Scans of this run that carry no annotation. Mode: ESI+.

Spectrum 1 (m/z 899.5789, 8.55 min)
strong (>30%): 899.580
medium (5-30%): 307.261
weak (<5%): 158.965 200.954 226.950 308.271 352.912 556.869 896.546 896.890

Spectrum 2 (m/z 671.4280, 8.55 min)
strong (>30%): 671.426
medium (5-30%): 200.952 651.748
weak (<5%): 128.955 226.952 283.259 311.301 667.925

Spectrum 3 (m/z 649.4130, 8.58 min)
strong (>30%): 649.411
medium (5-30%): 174.951 200.956 310.927 615.417 647.474
weak (<5%): 226.952 378.919 616.419 646.453

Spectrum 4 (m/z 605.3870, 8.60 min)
strong (>30%): 605.386
weak (<5%): 200.954 216.921 226.950 311.295 312.294 342.868 603.457

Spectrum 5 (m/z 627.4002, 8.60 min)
strong (>30%): 624.036 627.400
medium (5-30%): 158.963 200.953 216.921 226.952 625.036
weak (<5%): 542.007 544.757 623.889

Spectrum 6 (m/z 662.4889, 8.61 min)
strong (>30%): 662.490
medium (5-30%): 200.953 627.398 627.904
weak (<5%): 226.952 321.861 659.443

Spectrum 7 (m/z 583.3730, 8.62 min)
strong (>30%): 583.372
weak (<5%): 128.953 252.874 311.293 312.299

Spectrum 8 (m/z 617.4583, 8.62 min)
strong (>30%): 617.459
medium (5-30%): 477.989 540.005 558.017 583.374 583.872
weak (<5%): 415.973 455.986 475.994 584.376

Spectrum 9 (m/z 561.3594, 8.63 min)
strong (>30%): 561.360
weak (<5%): 311.296 312.302 559.122 559.514

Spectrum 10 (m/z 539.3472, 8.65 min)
strong (>30%): 539.346
weak (<5%): 158.964 200.950 311.294 312.300

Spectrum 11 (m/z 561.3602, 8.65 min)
strong (>30%): 561.357
weak (<5%): 184.890 218.920 226.952 311.297 559.508

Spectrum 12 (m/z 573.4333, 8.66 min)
strong (>30%): 539.346 539.846 573.432
medium (5-30%): 540.356
weak (<5%): 90.976

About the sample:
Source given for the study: Marine Sediment
MS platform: impact
This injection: material: marine reef sediment; extract: 50% methanol; method: C18 RP-UHPLC, positive mode, Bruker maXis Impact
Project: SEED Sediment Samples Dec 2018
MassIVE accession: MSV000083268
